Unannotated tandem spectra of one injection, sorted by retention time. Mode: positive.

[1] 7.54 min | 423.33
319.3333|5 / 335.2382|7 / 347.2538|6 / 349.2085|15 / 359.2242|6 / 361.3068|10 / 363.2594|26 / 364.2988|6 / 373.2662|8 / 377.2952|5 / 379.2886|19 / 387.1775|7 / 391.2043|100 / 392.2317|12 / 393.3320|4 / 405.2656|68 / 406.2938|10

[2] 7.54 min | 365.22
261.2180|5 / 263.0649|4 / 264.7140|4 / 277.2149|7 / 289.3106|5 / 291.2950|18 / 301.2357|7 / 303.2864|7 / 305.1729|38 / 307.3729|4 / 315.3150|9 / 319.2287|12 / 321.1549|32 / 329.2365|4 / 333.2702|100 / 335.2977|7 / 337.2753|9 / 347.2281|88 / 348.2881|6

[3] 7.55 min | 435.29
289.2908|9 / 304.1827|6 / 307.3118|15 / 331.2495|6 / 349.2173|13 / 357.3022|6 / 359.3224|14 / 361.2508|19 / 363.2689|11 / 373.3463|13 / 375.3257|29 / 376.3258|17 / 385.2988|6 / 389.2443|14 / 391.3823|29 / 392.2789|8 / 403.2111|100 / 404.2277|19 / 405.3267|7 / 407.3553|10 / 417.2651|76 / 418.3063|20

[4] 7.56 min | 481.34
349.1372|7 / 353.2428|6 / 365.3291|5 / 377.2668|6 / 379.2951|7 / 391.3743|5 / 393.3247|8 / 405.3333|8 / 407.2924|23 / 417.1892|6 / 419.2565|14 / 421.2857|38 / 423.3141|5 / 431.3697|4 / 437.3821|23 / 445.2820|9 / 449.2780|100 / 451.3950|5 / 453.3753|6 / 463.2791|60 / 464.2547|5

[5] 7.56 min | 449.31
289.2059|4 / 303.2980|6 / 345.1637|7 / 359.1841|6 / 361.2947|6 / 373.4207|7 / 374.1824|4 / 375.2266|18 / 376.3170|4 / 387.3578|16 / 388.4353|8 / 389.2629|30 / 390.3719|9 / 403.3326|6 / 405.4056|29 / 406.4683|10 / 413.3552|5 / 417.2320|100 / 418.3658|32 / 419.3741|4 / 431.3238|56 / 432.2995|20

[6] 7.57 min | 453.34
322.3436|17 / 379.2580|7 / 391.3644|6 / 393.2666|12 / 409.2678|11 / 417.2974|5 / 420.4752|7 / 421.2836|47 / 435.3714|100

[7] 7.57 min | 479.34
321.3710|4 / 351.3240|5 / 363.2860|4 / 375.2638|9 / 377.3683|5 / 391.3345|8 / 403.2849|10 / 405.2820|17 / 415.3226|4 / 417.3877|16 / 419.2424|30 / 429.3616|5 / 433.3767|9 / 435.2967|35 / 443.3239|7 / 447.2805|100 / 448.3324|4 / 449.3331|8 / 451.2685|7 / 461.3291|71 / 462.2555|5

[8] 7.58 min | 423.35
321.3387|5 / 335.1359|10 / 336.2861|5 / 347.3538|7 / 349.2198|19 / 350.3109|7 / 359.1965|8 / 360.4352|5 / 361.2975|11 / 362.6582|6 / 363.3073|24 / 364.2873|14 / 373.2051|7 / 377.3246|7 / 379.2808|15 / 380.2961|5 / 387.2861|9 / 391.2400|100 / 392.2481|38 / 395.3828|5 / 405.2178|76 / 406.2599|32

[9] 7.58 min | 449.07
321.2802|7 / 347.3595|5 / 361.2516|9 / 373.3041|7 / 374.3973|5 / 375.3502|13 / 385.2705|5 / 387.2788|11 / 388.4138|9 / 389.2574|21 / 399.2503|7 / 403.3398|8 / 404.3866|11 / 405.2964|34 / 412.3153|12 / 413.2638|12 / 416.2698|33 / 417.2724|100 / 419.3007|6 / 430.3658|34 / 431.2942|65 / 432.3501|7

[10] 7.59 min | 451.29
319.1280|5 / 323.2804|6 / 347.2678|7 / 349.2890|5 / 363.3134|7 / 375.2836|7 / 377.3160|14 / 387.2420|5 / 389.1764|12 / 391.2551|26 / 393.3008|5 / 401.2965|7 / 405.2791|6 / 407.2994|26 / 415.3104|9 / 418.4387|20 / 419.2605|100 / 421.2735|5 / 423.3178|6 / 432.3524|14 / 433.2961|68 / 434.2583|5

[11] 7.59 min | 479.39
319.1169|5 / 321.2241|5 / 333.2746|6 / 351.2850|6 / 375.3506|9 / 377.2566|7 / 391.3548|11 / 403.2978|9 / 405.2511|17 / 417.3783|13 / 419.2035|28 / 421.3127|4 / 429.2753|6 / 433.2757|7 / 435.3290|32 / 443.4178|7 / 447.2580|100 / 448.3471|6 / 449.2549|6 / 451.2696|7 / 461.2777|65 / 462.2756|5

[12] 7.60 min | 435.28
331.1640|6 / 333.3205|8 / 347.2587|10 / 359.3395|8 / 360.3339|5 / 361.3865|15 / 362.3477|6 / 373.3876|11 / 375.2231|26 / 376.2320|8 / 377.2528|5 / 385.0836|8 / 389.2837|7 / 391.2957|36 / 392.3770|8 / 399.2202|10 / 403.2195|100 / 404.2527|21 / 405.2968|9 / 407.2161|10 / 417.2408|64 / 418.2826|20

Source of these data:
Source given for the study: uncultured eukaryote
Instrument: LTQ XL
Preparation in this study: Seawater dissolved organic matter extracted on PPL resin, eluted with methanol; LTQ XL mass spectrometry.
Sample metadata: method: LTQ XL; extract: PPL resin solid-phase extraction, methanol eluate; setting: pier seawater; material: marine dissolved organic matter from seawater
Dataset: SIO Pierwater Marine DOM extract by PPL Resin
